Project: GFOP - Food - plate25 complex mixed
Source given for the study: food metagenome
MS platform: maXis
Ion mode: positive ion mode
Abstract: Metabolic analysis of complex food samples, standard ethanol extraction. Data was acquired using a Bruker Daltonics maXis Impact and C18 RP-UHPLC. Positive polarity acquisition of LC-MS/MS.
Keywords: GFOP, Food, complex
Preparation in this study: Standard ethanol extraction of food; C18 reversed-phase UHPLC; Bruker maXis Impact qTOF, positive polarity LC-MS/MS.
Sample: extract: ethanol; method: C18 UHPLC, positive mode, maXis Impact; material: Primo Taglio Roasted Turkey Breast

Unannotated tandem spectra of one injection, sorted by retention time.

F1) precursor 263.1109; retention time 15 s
132.076;100 / 152.021;71 / 136.048;22 / 90.055;11 / 122.071;8
154.057;7 / 263.111;6 / 124.086;3 / 133.076;3 / 144.050;2
134.018;2

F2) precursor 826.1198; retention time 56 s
622.028;100 / 188.070;26 / 205.095;14 / 623.031;12 / 203.052;5
644.011;2 / 189.074;2

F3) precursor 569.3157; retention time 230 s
569.315;100 / 215.131;4

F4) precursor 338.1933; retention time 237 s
89.061;100 / 149.009;92 / 163.029;92 / 251.081;65 / 122.064;57
131.001;54 / 277.093;53 / 189.043;51 / 233.066;51

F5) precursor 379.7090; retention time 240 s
277.095;100 / 357.167;87 / 349.181;77 / 233.068;59 / 347.169;54
189.042;42 / 205.091;41 / 335.153;38 / 161.063;37 / 131.003;37
238.094;34 / 251.082;32 / 207.054;32 / 261.129;30 / 375.197;28
216.080;27 / 227.104;27 / 111.044;26

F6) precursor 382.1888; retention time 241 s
382.187;100 / 347.167;24

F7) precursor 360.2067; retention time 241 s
251.080;100 / 233.068;81 / 207.052;78 / 277.095;77 / 337.166;73
177.111;50 / 89.059;50 / 174.075;48 / 163.027;40 / 161.065;40
240.110;40 / 218.101;38 / 133.085;32 / 145.014;31 / 189.041;31
337.674;30 / 181.041;29

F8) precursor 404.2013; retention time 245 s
404.201;100 / 401.193;17 / 401.695;13 / 349.184;12 / 89.060;8
305.153;8 / 233.071;8 / 391.200;7

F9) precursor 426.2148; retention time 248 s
426.215;100 / 423.708;9 / 423.205;8 / 393.211;4 / 391.196;4
349.183;4 / 375.196;4 / 305.156;3 / 331.169;3 / 99.043;3
347.166;3 / 401.693;3 / 419.222;3 / 207.051;3 / 251.075;2
161.063;2 / 424.210;2 / 111.043;2

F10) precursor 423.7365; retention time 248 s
89.059;100 / 375.199;80 / 149.014;79 / 277.096;77 / 349.185;77
401.192;76 / 131.000;69 / 391.191;68 / 99.044;58 / 331.174;52
393.215;50 / 207.051;48 / 251.079;40 / 183.076;40 / 133.084;39
379.182;38 / 111.045;37 / 365.151;37

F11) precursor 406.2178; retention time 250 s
406.217;100 / 403.711;12 / 403.212;9 / 133.085;6 / 404.208;6
89.059;6 / 233.071;4 / 177.110;4 / 207.051;3 / 321.122;3

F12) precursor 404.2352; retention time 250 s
177.110;100 / 133.085;78 / 89.058;72 / 381.199;64 / 277.093;63
251.076;58 / 240.110;54 / 207.051;49 / 218.097;44

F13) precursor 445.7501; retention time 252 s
435.222;100 / 89.060;93 / 347.163;91 / 133.086;90 / 251.079;79
99.044;77 / 393.209;76 / 349.184;74 / 233.069;72 / 437.234;62
423.714;52 / 305.155;51 / 391.195;49 / 177.113;48 / 419.223;46
111.044;46 / 87.045;44 / 277.092;43

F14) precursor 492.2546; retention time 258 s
492.254;100 / 489.245;9 / 489.745;7 / 89.060;3 / 490.247;2
435.219;2 / 481.254;2 / 437.235;2 / 393.208;2 / 479.244;2
349.185;1 / 331.174;1 / 419.227;1 / 99.042;1 / 467.235;1
391.194;1 / 133.083;1 / 111.040;1

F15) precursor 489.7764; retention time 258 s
133.086;100 / 349.179;92 / 435.225;71 / 467.231;62 / 481.266;55
463.248;45 / 375.197;45 / 393.204;42 / 89.060;42

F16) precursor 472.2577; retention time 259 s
472.257;100 / 469.249;19 / 469.751;12 / 470.243;11 / 470.741;8
133.083;8 / 89.061;5 / 144.075;3 / 277.098;3

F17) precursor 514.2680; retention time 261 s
514.266;100 / 511.261;11 / 511.762;5 / 133.084;4 / 393.210;2
435.222;2

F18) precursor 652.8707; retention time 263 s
133.085;100 / 89.060;48 / 481.260;43 / 437.237;37 / 349.181;37
393.208;36 / 177.111;29 / 525.290;28 / 305.157;27 / 261.132;26
111.043;18 / 243.120;17 / 331.176;16 / 419.227;15 / 217.102;13
287.152;13 / 131.070;12 / 438.248;11

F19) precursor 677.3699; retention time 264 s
677.365;100 / 674.355;24 / 674.858;15 / 675.356;8 / 133.085;6
437.237;3 / 675.862;3 / 89.060;3 / 349.182;3 / 393.206;2
305.156;2 / 261.129;2 / 481.265;2 / 525.286;2 / 217.105;2
177.111;1 / 243.121;1 / 652.342;1

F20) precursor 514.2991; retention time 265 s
89.059;100 / 133.086;89

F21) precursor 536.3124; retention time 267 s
133.085;100 / 177.111;68 / 144.077;61 / 166.089;56 / 221.139;53

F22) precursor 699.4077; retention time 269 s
133.085;100 / 89.061;56 / 177.111;31 / 696.367;27 / 696.866;15
87.044;14 / 155.068;14 / 697.367;13 / 239.148;12 / 131.070;11
175.096;11 / 137.057;10 / 113.059;10 / 243.121;9 / 331.176;9
199.097;8 / 375.200;8 / 481.263;7

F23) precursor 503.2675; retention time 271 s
503.264;100 / 501.260;80 / 501.594;55 / 437.237;52 / 481.263;44
89.060;35 / 393.210;27 / 305.155;23 / 277.089;21 / 261.128;16
207.052;16 / 133.084;16 / 251.081;15 / 321.122;15 / 249.038;15
233.068;13 / 365.139;13 / 482.263;12

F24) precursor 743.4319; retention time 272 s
133.085;100 / 89.060;56 / 177.111;48 / 740.896;24 / 740.391;24
375.200;12 / 243.118;10 / 481.262;10 / 134.088;10 / 155.068;9
137.059;9 / 741.396;9 / 175.096;8 / 283.174;8 / 287.150;8
131.068;7 / 415.254;7 / 157.085;7

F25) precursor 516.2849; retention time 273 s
481.258;100 / 133.084;86 / 437.236;70 / 393.207;69 / 89.060;62
251.077;52 / 233.069;47 / 277.097;43 / 482.264;40 / 305.155;39
177.111;38 / 111.042;30 / 349.182;30 / 321.122;23 / 261.132;21
438.237;20 / 155.069;18 / 507.270;17

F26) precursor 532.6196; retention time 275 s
532.619;100 / 530.612;60 / 481.263;45 / 530.944;41 / 437.235;34
525.288;29 / 89.061;26 / 349.183;20 / 482.263;18 / 393.207;18
261.130;16 / 133.084;14 / 305.157;10 / 217.103;9 / 251.079;8
394.212;8 / 137.058;7 / 166.088;6

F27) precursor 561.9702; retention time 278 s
561.968;100 / 559.961;55 / 560.297;44 / 437.236;21 / 481.261;19
133.085;18 / 525.289;17 / 393.206;16 / 349.185;13 / 89.060;11
305.159;8 / 394.210;6 / 177.113;5 / 536.286;5 / 438.234;5
277.096;5 / 482.268;4 / 526.287;4

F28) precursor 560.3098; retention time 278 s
481.257;100 / 133.084;73 / 89.060;73 / 525.286;60 / 437.239;59
305.160;49 / 393.212;37 / 349.183;37 / 482.263;33 / 287.143;21
177.106;19 / 207.055;18 / 251.080;17 / 261.133;16 / 547.273;16
217.106;14 / 243.118;14 / 481.305;13

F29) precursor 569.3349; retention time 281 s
133.085;100 / 89.060;52 / 177.110;29 / 87.045;17 / 525.285;14
113.060;14 / 137.059;12 / 155.069;11 / 175.095;10 / 134.088;10
111.043;7 / 393.205;7 / 195.119;6 / 437.234;6 / 131.072;5
283.175;5 / 199.093;5 / 481.260;5

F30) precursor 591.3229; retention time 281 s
591.319;100 / 589.312;58 / 589.646;45 / 525.287;24 / 481.261;21
133.084;21 / 437.236;18 / 569.313;14 / 89.060;11 / 349.184;10
393.212;10 / 177.110;8 / 482.265;7 / 305.159;5 / 155.066;4
261.127;4 / 134.089;4 / 113.059;4

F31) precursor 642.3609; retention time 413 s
339.289;100 / 340.292;17 / 188.089;11 / 220.036;7 / 135.115;6
286.070;5 / 558.315;4 / 265.253;3 / 95.087;3 / 240.099;3
250.044;3 / 463.221;3 / 123.115;3

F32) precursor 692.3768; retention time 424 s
389.304;100 / 188.090;53 / 608.335;46 / 390.307;27 / 152.070;20
590.323;19 / 609.339;19 / 140.068;18 / 122.059;18 / 206.102;14
294.076;9 / 656.353;9 / 591.327;8 / 170.081;8 / 391.312;6
220.034;6 / 620.344;6 / 106.063;5

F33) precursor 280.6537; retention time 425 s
184.073;100 / 124.999;70 / 154.940;35 / 136.930;34 / 104.107;28
240.099;28 / 180.956;26 / 162.945;23 / 172.952;22 / 181.024;21
198.967;19 / 86.097;18 / 112.989;16 / 118.921;14 / 216.978;13
190.959;11 / 98.984;9 / 130.999;9

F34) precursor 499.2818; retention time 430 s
184.073;100 / 459.249;23 / 104.107;13 / 361.271;8 / 185.072;8
125.001;7 / 445.269;7 / 496.345;7 / 497.348;6 / 478.326;5
441.239;4 / 339.285;4 / 371.222;4

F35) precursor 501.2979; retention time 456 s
461.264;100 / 341.305;37 / 477.230;23 / 443.253;15 / 462.268;14
308.946;13 / 495.241;11 / 195.002;11 / 381.302;9 / 342.309;7
459.218;7 / 478.232;6 / 120.966;6 / 364.969;5 / 496.245;5
326.951;4 / 210.968;3 / 164.007;3

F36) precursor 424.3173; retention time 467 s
406.308;100 / 424.314;35 / 407.308;27 / 360.298;21 / 362.314;15
114.066;14 / 363.319;7 / 361.310;7 / 378.310;6 / 85.030;6
184.070;4 / 335.264;4 / 305.291;4

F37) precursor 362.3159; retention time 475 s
362.316;100 / 139.074;10 / 126.065;7 / 318.281;7 / 124.051;5
138.064;4 / 334.319;3

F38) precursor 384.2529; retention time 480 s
135.042;100 / 131.049;19 / 384.255;19 / 114.066;14 / 161.059;9
149.059;7 / 123.043;7 / 136.046;5 / 187.073;5 / 175.075;4
173.061;3 / 103.055;3 / 166.122;3 / 283.169;3 / 121.100;3
145.062;3 / 132.052;3 / 201.091;3

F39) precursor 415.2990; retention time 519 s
312.274;100 / 254.283;42 / 415.300;35 / 313.277;28 / 116.015;15
295.245;12 / 413.323;11 / 269.227;8 / 266.284;8 / 255.283;7
116.052;7 / 278.282;7 / 130.047;6 / 314.274;5

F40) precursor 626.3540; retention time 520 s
623.032;100 / 624.031;21 / 624.379;15 / 541.012;8 / 559.012;4
622.022;4 / 540.004;4 / 309.277;3 / 411.340;3 / 456.991;3
478.989;2 / 205.118;2 / 477.987;2 / 475.992;2 / 542.013;2

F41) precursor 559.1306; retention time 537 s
559.131;100 / 225.056;7 / 357.074;6 / 356.070;6 / 223.062;5
301.062;5 / 227.039;5 / 285.009;5 / 358.066;4 / 287.003;4
300.062;4 / 299.061;4 / 207.035;3

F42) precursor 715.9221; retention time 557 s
264.268;100 / 204.085;79 / 186.075;66 / 126.054;41 / 520.508;38
144.064;34 / 138.053;32 / 265.271;24 / 521.512;21 / 282.278;20
168.065;15 / 252.266;9 / 205.088;9 / 502.500;9 / 575.505;6
504.506;6 / 407.167;5 / 187.077;5

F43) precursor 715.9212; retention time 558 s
264.268;100 / 204.085;65 / 186.075;55 / 144.064;39 / 126.054;37
520.509;30 / 138.054;27 / 265.272;21 / 282.278;21 / 521.510;15
168.065;15 / 502.498;12 / 252.268;11 / 187.079;7 / 205.088;6
407.167;6 / 283.282;4 / 503.506;4

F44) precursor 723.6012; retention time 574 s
723.602;100

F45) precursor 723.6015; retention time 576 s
723.601;100 / 362.341;12 / 184.070;5 / 363.343;3 / 625.519;3
603.531;2 / 623.501;2

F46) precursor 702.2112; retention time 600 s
355.069;100 / 299.061;48 / 223.063;40 / 356.068;37 / 371.100;28
285.009;28 / 359.027;26 / 429.088;20 / 357.070;18 / 225.043;15
281.050;14 / 300.062;12 / 297.081;12 / 372.101;11 / 360.028;11
184.072;10 / 361.026;9 / 167.053;8

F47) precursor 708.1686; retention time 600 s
708.169;100 / 357.067;6 / 356.071;6 / 358.066;5 / 299.061;4
224.062;4 / 301.060;3 / 355.072;3 / 373.096;2 / 302.062;2
411.339;2 / 286.015;2 / 300.062;2 / 431.095;2 / 360.030;2
359.065;2

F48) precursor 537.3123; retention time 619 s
397.158;100 / 467.234;94 / 327.077;80 / 537.313;79 / 282.278;40
468.238;33 / 398.162;30 / 328.079;11 / 365.169;11 / 299.305;8
283.282;7 / 281.298;7 / 300.307;6 / 399.165;5 / 329.080;5

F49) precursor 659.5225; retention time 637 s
659.524;100 / 355.283;13 / 549.488;12 / 409.329;7 / 383.317;5
377.267;5 / 550.490;5 / 657.511;4 / 571.472;4 / 378.271;3
431.323;3 / 211.211;3

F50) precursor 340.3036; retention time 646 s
338.288;100 / 141.060;7 / 85.089;3 / 184.072;3

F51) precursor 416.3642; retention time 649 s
151.074;100 / 416.366;22 / 150.066;19 / 191.106;18 / 152.079;15
177.089;6 / 205.121;4 / 122.070;3 / 123.080;3 / 192.109;3
164.081;2

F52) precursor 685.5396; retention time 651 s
685.541;100 / 575.500;8 / 597.482;7 / 547.470;5 / 576.508;4

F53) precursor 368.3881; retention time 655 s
368.387;100 / 88.076;4 / 109.102;3

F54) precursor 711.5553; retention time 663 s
711.554;100 / 708.618;16 / 407.312;12 / 409.325;9 / 573.489;9
601.516;7 / 709.613;7 / 429.293;7 / 431.316;6 / 603.534;5

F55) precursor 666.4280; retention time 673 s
537.312;100 / 607.391;47 / 467.235;47 / 629.371;42 / 538.317;36
608.395;20 / 311.295;19 / 397.153;17 / 551.325;16 / 468.236;14
495.262;12 / 439.202;10 / 630.374;8 / 552.329;7 / 666.436;6
609.402;5 / 663.457;5 / 283.262;5

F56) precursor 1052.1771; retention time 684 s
1052.177;100 / 309.277;17 / 310.281;4 / 89.059;2 / 972.632;2
973.136;2 / 133.087;2 / 964.118;2 / 1049.701;2 / 1050.200;2
1049.200;2 / 964.624;2 / 965.134;1 / 1008.162;1 / 481.262;1

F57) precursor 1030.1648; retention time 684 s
1030.164;100 / 309.279;14 / 310.284;3 / 950.616;2 / 951.122;2
942.111;1 / 265.246;1 / 393.212;1 / 133.085;1 / 985.633;1
1026.742;1 / 1028.208;1 / 283.258;1 / 942.628;1

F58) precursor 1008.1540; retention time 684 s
1008.152;100 / 309.279;21 / 310.281;6 / 1005.158;3 / 1004.225;2
1005.681;2 / 929.099;1 / 929.604;1 / 177.111;1

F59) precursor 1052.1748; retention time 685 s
1052.178;100 / 309.278;16 / 310.281;3 / 964.128;3 / 973.123;3
133.082;2 / 964.620;2 / 1049.698;2 / 972.616;2 / 1049.195;2
1050.173;1 / 89.059;1 / 965.128;1

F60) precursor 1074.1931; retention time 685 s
1074.189;100 / 309.278;21 / 986.640;7 / 986.133;5 / 995.140;4
987.143;4 / 985.636;4 / 994.634;3 / 310.287;3 / 133.082;3
987.641;2 / 89.060;2 / 995.652;2
